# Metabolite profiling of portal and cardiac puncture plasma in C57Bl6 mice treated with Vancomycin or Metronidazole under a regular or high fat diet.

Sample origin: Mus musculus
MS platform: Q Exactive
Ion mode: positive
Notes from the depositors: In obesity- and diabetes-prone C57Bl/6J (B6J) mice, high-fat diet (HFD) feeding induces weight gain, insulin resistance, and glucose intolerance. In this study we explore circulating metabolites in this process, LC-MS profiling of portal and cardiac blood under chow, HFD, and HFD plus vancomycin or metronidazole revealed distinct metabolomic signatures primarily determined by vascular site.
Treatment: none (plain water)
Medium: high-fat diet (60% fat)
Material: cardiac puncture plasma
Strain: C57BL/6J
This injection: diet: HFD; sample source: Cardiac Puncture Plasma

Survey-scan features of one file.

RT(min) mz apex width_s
7.66 650.278 3.2e5 2
7.66 173.200 2.0e5 15
7.66 590.355 2.0e5 2
7.67 180.903 4.8e5 2
7.67 443.269 4.5e5 4
7.67 174.937 2.5e5 2
7.67 538.384 2.5e6 3
7.67 550.384 1.9e6 3
7.67 158.921 6.7e5 2
7.67 510.352 3.9e5 3
7.68 258.897 1.4e6 2
7.68 196.877 8.2e5 2
7.68 106.950 6.1e5 7
7.68 189.051 2.9e5 4
7.68 628.294 2.6e5 2
7.68 644.268 3.9e5 3
7.68 342.858 3.8e5 2
7.68 277.103 2.1e5 4
7.69 174.895 1.6e6 5
7.69 105.110 9.4e5 1
7.69 576.338 8.2e5 3
7.69 588.338 6.1e5 3
7.69 233.077 4.0e5 4
7.69 426.819 3.6e5 3
7.69 453.734 3.5e5 3
7.69 510.780 3.0e5 3
7.69 280.837 3.0e5 2
7.69 480.342 2.4e5 4
7.69 176.893 2.1e5 3
7.69 212.850 1.9e6 4
7.69 214.849 3.8e5 4
7.69 464.199 2.8e5 3
7.69 364.798 1.8e5 2
7.70 123.927 5.8e5 2
7.70 610.713 4.1e5 3
7.70 296.811 4.0e5 4
7.70 442.793 1.2e6 4
7.70 526.754 8.8e5 4
7.70 294.841 7.2e5 3
7.70 86.096 5.4e5 2
7.70 528.753 4.5e5 4
7.70 360.830 4.0e5 4
7.70 380.771 2.9e5 3
7.70 694.673 2.8e5 3
7.70 778.633 1.8e5 3
7.71 105.110 1.5e6 3
7.71 210.881 3.6e5 3
7.71 712.645 3.5e5 2
7.71 612.711 2.2e5 2
7.71 696.671 1.8e5 3
7.71 542.728 2.2e6 3
7.71 374.806 1.9e6 3
7.71 358.832 1.3e6 4
7.71 252.044 9.2e5 4
7.71 626.687 6.0e5 2
7.71 690.250 4.8e5 3
7.71 710.647 4.5e5 2
7.71 192.909 3.9e5 5
7.71 462.763 3.3e5 2
7.71 546.724 2.9e5 3
7.71 166.950 2.2e5 3
7.72 570.341 3.8e5 3
7.72 794.608 2.8e5 2
7.72 524.421 2.3e5 2
7.72 549.372 2.0e5 5
7.72 586.324 4.6e5 4
7.72 798.230 3.0e5 3
7.72 79.989 3.0e5 5
7.73 730.243 2.1e6 3
7.73 642.251 1.7e6 3
7.73 560.289 7.7e5 1
7.73 114.091 2.0e5 3
7.73 71.808 1.9e5 3
7.73 130.122 1.7e5 3
7.73 710.238 1.7e5 4
7.74 120.065 1.8e6 1
7.74 86.096 1.5e6 6
7.74 714.269 6.3e5 4
7.74 726.212 4.5e5 3
7.74 734.238 2.0e5 3
7.74 548.369 6.9e5 4
7.74 626.277 3.8e5 4
7.74 618.252 6.4e5 4
7.74 131.090 4.2e5 4
7.74 506.357 3.7e5 2
7.74 277.103 1.7e5 2
7.75 630.309 1.3e6 4
7.75 666.252 1.2e6 3
7.75 750.210 3.2e5 2
7.75 525.413 2.4e5 4
7.75 584.307 1.2e6 4
7.75 184.072 4.7e5 6
7.75 330.109 2.4e5 3
7.75 363.897 2.4e5 2
7.75 536.368 1.9e5 4
7.75 728.227 1.9e5 3
7.75 247.127 1.8e5 3
7.76 279.936 3.2e5 3
7.76 207.205 2.7e5 7
7.76 556.276 1.8e5 2
